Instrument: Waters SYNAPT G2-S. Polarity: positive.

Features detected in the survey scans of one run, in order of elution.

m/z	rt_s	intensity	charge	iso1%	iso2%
468.3066	217	1.4e3	-	-	-
508.3379	217	1.2e3	-	-	-
326.3772	217	1.2e3	-	-	-
341.3043	217	1.1e3	-	-	-
614.1782	217	7.9e2	-	-	-
201.1628	217	5.6e2	-	-	-
149.0601	217	5.4e2	-	-	-
208.0633	221	1.3e3	-	-	-
530.3027	221	1.2e3	-	-	-
726.2264	221	1.1e3	-	-	-
282.0509	221	8.5e2	-	-	-
530.3215	221	7.1e2	-	-	-
459.4740	221	7.0e2	-	-	-
812.5396	225	1.4e3	1	46	-
153.1389	225	1.2e3	-	-	-
195.1170	225	1.1e3	-	-	-
484.2786	225	9.9e2	-	-	-
808.5847	225	8.5e2	-	-	-
371.0640	225	8.5e2	-	-	-
651.5306	225	5.0e2	-	-	-
492.2467	229	1.4e3	-	-	-
220.1333	229	1.4e3	-	-	-
288.2164	229	9.9e2	-	-	-
722.5138	229	7.9e2	-	-	-
243.1741	229	4.9e2	-	-	-
785.5923	229	4.7e2	-	-	-
728.2272	229	4.1e2	-	-	-
343.0445	234	1.3e3	-	-	-
601.5096	234	1.2e3	-	-	-
623.5012	234	9.6e2	-	-	-
483.3212	234	9.0e2	-	-	-
462.2963	234	9.0e2	-	-	-
564.2506	234	8.8e2	-	-	-
476.2742	234	8.5e2	-	-	-
650.3826	234	7.1e2	-	-	-
452.2763	234	6.4e2	-	-	-
237.1954	234	6.4e2	-	-	-
782.3416	234	6.3e2	-	-	-
347.1825	234	5.3e2	-	-	-
548.3604	234	4.5e2	-	-	-
577.5142	234	4.2e2	-	-	-
415.2548	234	3.7e2	-	-	-
500.2760	237	1.5e3	-	-	-
289.0402	237	1.3e3	-	-	-
112.8960	237	8.0e2	-	-	-
804.3314	237	6.5e2	-	-	-
133.1016	237	5.7e2	-	-	-
102.0915	237	5.1e2	-	-	-
114.8930	237	4.3e2	-	-	-
725.2266	241	1.4e3	-	-	-
575.4993	241	1.2e3	1	53	-
808.5094	241	1.0e3	1	57	-
708.1306	241	9.8e2	1	51	-
212.2372	241	9.1e2	-	-	-
358.9612	241	7.1e2	-	-	-
626.5261	241	6.3e2	-	-	-
343.0152	241	5.2e2	-	-	-
804.2457	241	5.1e2	-	-	-
371.2262	241	5.0e2	-	-	-
189.1268	241	4.0e2	-	-	-
601.5176	246	1.3e3	-	-	-
724.0963	246	8.5e2	-	-	-
186.1129	246	5.8e2	-	-	-
112.0505	246	5.7e2	-	-	-
209.1652	246	5.5e2	-	-	-
481.1665	246	5.1e2	-	-	-
541.2527	246	4.7e2	-	-	-
166.0729	249	1.2e3	-	-	-
708.1254	249	1.2e3	1	41	-
116.1072	249	9.8e2	-	-	-
502.2580	249	8.3e2	-	-	-
484.2469	249	7.9e2	-	-	-
726.0951	249	6.6e2	-	-	-
780.5497	249	6.4e2	-	-	-
612.2944	249	6.3e2	-	-	-
348.3251	249	6.2e2	-	-	-
540.3639	249	6.1e2	-	-	-
497.2703	249	5.8e2	-	-	-
420.2185	249	5.5e2	-	-	-
305.1551	249	5.1e2	-	-	-
251.0467	249	3.2e2	-	-	-
211.1477	254	1.5e3	-	-	-
213.1636	254	1.4e3	-	-	-
197.1319	254	1.3e3	-	-	-
227.1807	254	1.3e3	-	-	-
152.0621	254	1.3e3	-	-	-
413.2645	254	1.3e3	-	-	-
171.1167	254	1.2e3	-	-	-
241.1587	254	1.1e3	-	-	-
178.0775	254	1.0e3	-	-	-
295.2041	254	1.0e3	-	-	-
229.1581	254	9.8e2	-	-	-
309.2200	254	8.3e2	-	-	-
354.1722	254	8.1e2	-	-	-
762.2280	254	7.8e2	-	-	-
395.2536	254	6.9e2	-	-	-
352.1575	254	6.7e2	-	-	-
168.0809	254	6.4e2	-	-	-
147.1168	254	5.9e2	-	-	-
265.1943	254	5.3e2	-	-	-
